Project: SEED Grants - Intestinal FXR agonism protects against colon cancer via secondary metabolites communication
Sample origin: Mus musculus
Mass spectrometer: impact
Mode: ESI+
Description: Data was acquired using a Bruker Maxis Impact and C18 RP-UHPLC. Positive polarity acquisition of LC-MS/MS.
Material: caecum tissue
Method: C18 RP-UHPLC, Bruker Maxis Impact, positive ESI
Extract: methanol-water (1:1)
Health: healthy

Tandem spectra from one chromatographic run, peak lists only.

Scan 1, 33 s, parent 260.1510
| m/z | rel. int. |
|---|---|
| 128.0714 | 999 |
| 214.1432 | 934 |
| 140.0714 | 611 |
| 110.0589 | 337 |
| 215.1510 | 204 |
| 122.0595 | 197 |
| 111.0466 | 196 |
| 242.1510 | 190 |
| 196.1371 | 174 |
| 141.0721 | 163 |
| 260.1516 | 138 |
| 216.1194 | 136 |
| 152.0684 | 127 |
| 98.0618 | 105 |
| 126.0929 | 102 |
| 201.0736 | 101 |
| 130.0808 | 99 |
| 144.0996 | 98 |

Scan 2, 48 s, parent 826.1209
| m/z | rel. int. |
|---|---|
| 622.0295 | 999 |
| 188.0702 | 322 |
| 623.0327 | 137 |
| 205.0974 | 95 |

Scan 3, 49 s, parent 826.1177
| m/z | rel. int. |
|---|---|
| 622.0289 | 999 |
| 188.0704 | 280 |
| 623.0331 | 139 |
| 205.0970 | 77 |
| 189.0743 | 42 |

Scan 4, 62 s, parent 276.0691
| m/z | rel. int. |
|---|---|
| 276.0704 | 999 |
| 149.0042 | 247 |
| 258.0583 | 223 |
| 137.0037 | 88 |
| 232.0771 | 87 |
| 217.0204 | 83 |
| 146.0575 | 58 |
| 216.0111 | 57 |
| 191.0337 | 55 |
| 190.0258 | 52 |
| 157.0536 | 49 |
| 213.1385 | 47 |
| 164.1107 | 47 |
| 102.0037 | 45 |
| 189.0249 | 45 |
| 269.1171 | 43 |
| 121.0305 | 42 |
| 143.0736 | 41 |

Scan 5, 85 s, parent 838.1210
| m/z | rel. int. |
|---|---|
| 622.0276 | 999 |
| 217.0975 | 205 |
| 623.0343 | 145 |
| 144.0824 | 114 |
| 540.0062 | 56 |

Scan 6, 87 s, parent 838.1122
| m/z | rel. int. |
|---|---|
| 622.0303 | 999 |
| 144.0803 | 350 |
| 217.0983 | 197 |
| 623.0341 | 182 |
| 540.0223 | 43 |
| 714.8982 | 42 |
| 222.0586 | 41 |
| 410.2332 | 41 |
| 422.8895 | 40 |

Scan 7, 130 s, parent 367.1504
| m/z | rel. int. |
|---|---|
| 208.0613 | 999 |
| 162.0541 | 806 |
| 110.0665 | 167 |
| 172.0422 | 103 |
| 120.0823 | 97 |
| 100.0183 | 95 |
| 163.0562 | 84 |
| 191.0702 | 84 |
| 324.1906 | 84 |
| 226.1447 | 73 |
| 356.1128 | 73 |
| 283.0804 | 72 |
| 277.9134 | 71 |
| 323.1078 | 70 |
| 136.9527 | 68 |
| 218.0634 | 68 |
| 312.1410 | 66 |
| 124.1091 | 65 |

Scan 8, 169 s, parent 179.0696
| m/z | rel. int. |
|---|---|
| 137.0605 | 999 |
| 122.0370 | 271 |
| 136.0518 | 189 |
| 119.0512 | 148 |
| 164.0488 | 105 |
| 135.0454 | 103 |
| 91.0558 | 100 |
| 179.0712 | 98 |
| 138.0607 | 94 |
| 115.0224 | 76 |
| 107.0803 | 64 |
| 92.0606 | 62 |
| 118.0419 | 59 |
| 109.0248 | 54 |
| 169.0152 | 46 |
| 150.1037 | 43 |
| 165.0506 | 42 |

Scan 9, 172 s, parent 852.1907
| m/z | rel. int. |
|---|---|
| 622.0263 | 999 |
| 231.1693 | 741 |
| 623.0369 | 145 |
| 232.1697 | 139 |
| 132.1017 | 85 |
| 231.2017 | 67 |
| 396.1726 | 45 |

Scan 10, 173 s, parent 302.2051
| m/z | rel. int. |
|---|---|
| 143.1179 | 999 |
| 86.0955 | 519 |
| 144.1227 | 188 |
| 211.0889 | 139 |
| 257.1098 | 95 |
| 231.0586 | 93 |
| 146.0612 | 90 |
| 125.0656 | 86 |
| 137.0486 | 85 |
| 129.1027 | 82 |
| 132.1039 | 80 |
| 139.0555 | 79 |
| 108.0512 | 77 |
| 200.1061 | 74 |
| 114.0609 | 71 |
| 164.0790 | 70 |
| 163.9893 | 69 |
| 105.0766 | 68 |

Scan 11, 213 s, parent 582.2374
| m/z | rel. int. |
|---|---|
| 210.1267 | 999 |
| 211.1333 | 749 |
| 196.1111 | 150 |
| 197.1178 | 111 |
| 212.1363 | 107 |
| 558.0260 | 47 |
| 110.0720 | 45 |

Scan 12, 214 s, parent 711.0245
| m/z | rel. int. |
|---|---|
| 173.1281 | 999 |
| 201.1221 | 418 |
| 175.1212 | 196 |
| 474.1783 | 124 |
| 687.3721 | 122 |
| 303.1315 | 118 |
| 86.0971 | 105 |
| 622.0347 | 103 |
| 217.0790 | 102 |
| 428.2715 | 98 |
| 174.1305 | 92 |
| 228.1398 | 92 |
| 399.1799 | 87 |
| 268.1037 | 76 |
| 136.0737 | 73 |
| 213.1255 | 73 |
| 400.1453 | 73 |
| 313.1288 | 71 |

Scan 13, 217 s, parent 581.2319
| m/z | rel. int. |
|---|---|
| 210.1286 | 999 |
| 211.1336 | 805 |
| 212.1370 | 110 |

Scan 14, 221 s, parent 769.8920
| m/z | rel. int. |
|---|---|
| 314.1714 | 999 |
| 217.1174 | 419 |
| 315.1752 | 210 |
| 661.3557 | 159 |
| 431.1942 | 121 |
| 344.1567 | 103 |
| 544.2754 | 101 |
| 534.2889 | 88 |
| 449.2067 | 85 |
| 760.4173 | 77 |
| 136.0751 | 77 |
| 457.2424 | 75 |
| 362.1758 | 69 |
| 394.1580 | 66 |
| 742.4136 | 61 |
| 633.3636 | 59 |
| 348.1585 | 56 |
| 428.2161 | 53 |

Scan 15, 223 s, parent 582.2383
| m/z | rel. int. |
|---|---|
| 210.1278 | 999 |
| 211.1334 | 969 |
| 212.1369 | 185 |

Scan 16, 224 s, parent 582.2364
| m/z | rel. int. |
|---|---|
| 211.1332 | 999 |
| 210.1279 | 930 |
| 212.1374 | 140 |

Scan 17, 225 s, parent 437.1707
| m/z | rel. int. |
|---|---|
| 378.0955 | 999 |
| 420.1458 | 354 |
| 349.0685 | 186 |
| 379.1008 | 128 |
| 307.0557 | 75 |
| 362.0626 | 72 |
| 310.0500 | 71 |
| 251.0916 | 70 |
| 116.0696 | 65 |
| 348.0752 | 64 |
| 366.1063 | 64 |
| 380.1121 | 64 |
| 336.1405 | 63 |
| 379.1355 | 61 |
| 229.0568 | 61 |
| 216.0500 | 60 |
| 381.0536 | 56 |
| 264.0807 | 56 |

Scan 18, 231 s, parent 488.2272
| m/z | rel. int. |
|---|---|
| 183.1014 | 999 |
| 182.0966 | 909 |
| 184.1051 | 144 |
| 199.0966 | 99 |
| 198.0925 | 66 |

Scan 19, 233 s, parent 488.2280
| m/z | rel. int. |
|---|---|
| 182.0963 | 999 |
| 183.1015 | 903 |
| 198.0919 | 104 |
| 199.0990 | 97 |
| 184.1055 | 84 |
| 158.0898 | 42 |
| 140.0755 | 42 |

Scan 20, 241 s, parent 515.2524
| m/z | rel. int. |
|---|---|
| 227.1300 | 999 |
| 226.1223 | 960 |
| 513.2644 | 184 |
| 224.1280 | 160 |
| 212.1052 | 159 |
| 228.1308 | 134 |
| 512.2518 | 119 |
| 515.2568 | 111 |
| 182.0976 | 81 |
| 225.1347 | 69 |
| 180.0988 | 54 |
| 213.1114 | 51 |
| 327.1678 | 51 |
| 147.1128 | 50 |
| 197.1303 | 49 |
| 183.1059 | 47 |
| 223.1135 | 46 |
| 167.0831 | 46 |

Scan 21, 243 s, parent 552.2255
| m/z | rel. int. |
|---|---|
| 196.1117 | 999 |
| 197.1176 | 998 |
| 198.1205 | 144 |
| 182.0970 | 56 |
| 263.0573 | 51 |

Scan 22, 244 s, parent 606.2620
| m/z | rel. int. |
|---|---|
| 210.1274 | 999 |
| 211.1322 | 773 |
| 212.1372 | 152 |
| 131.0861 | 65 |
| 156.0791 | 49 |
| 357.1152 | 46 |
| 455.0233 | 44 |

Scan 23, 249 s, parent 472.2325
| m/z | rel. int. |
|---|---|
| 182.0961 | 999 |
| 183.1017 | 793 |
| 184.1050 | 107 |

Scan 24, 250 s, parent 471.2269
| m/z | rel. int. |
|---|---|
| 182.0958 | 999 |
| 183.1022 | 761 |
| 184.1099 | 104 |

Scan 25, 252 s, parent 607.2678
| m/z | rel. int. |
|---|---|
| 210.1277 | 999 |
| 211.1333 | 793 |
| 212.1370 | 103 |

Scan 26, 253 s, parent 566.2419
| m/z | rel. int. |
|---|---|
| 210.1273 | 999 |
| 211.1334 | 985 |
| 212.1361 | 135 |
| 196.1112 | 44 |

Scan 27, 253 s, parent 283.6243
| m/z | rel. int. |
|---|---|
| 196.1119 | 999 |
| 197.1180 | 799 |
| 210.1246 | 237 |
| 211.1340 | 228 |
| 119.0724 | 117 |
| 198.1198 | 95 |
| 212.1364 | 87 |
| 183.1005 | 76 |
| 214.1218 | 63 |
| 182.0975 | 45 |
| 104.0655 | 44 |

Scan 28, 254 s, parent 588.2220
| m/z | rel. int. |
|---|---|
| 210.1282 | 999 |
| 211.1345 | 869 |
| 212.1368 | 143 |
| 506.2528 | 128 |
| 461.2564 | 96 |
| 197.1203 | 94 |
| 196.1136 | 68 |
| 505.2173 | 56 |
| 505.2470 | 53 |
| 298.1393 | 48 |
| 570.2158 | 48 |
| 371.2173 | 45 |
| 412.2197 | 44 |
| 283.1139 | 43 |
| 462.2641 | 43 |
| 558.0114 | 42 |

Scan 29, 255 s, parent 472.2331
| m/z | rel. int. |
|---|---|
| 182.0963 | 999 |
| 183.1021 | 987 |
| 184.1052 | 120 |

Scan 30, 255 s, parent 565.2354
| m/z | rel. int. |
|---|---|
| 210.1274 | 999 |
| 211.1336 | 710 |
| 276.0687 | 570 |
| 277.0743 | 460 |
| 195.1032 | 347 |
| 194.0954 | 259 |
| 212.1356 | 179 |
| 196.1109 | 150 |
| 563.3713 | 122 |
| 337.1047 | 90 |
| 182.0941 | 70 |
| 251.1242 | 57 |
| 278.0726 | 48 |
| 484.2298 | 44 |
| 485.2423 | 42 |
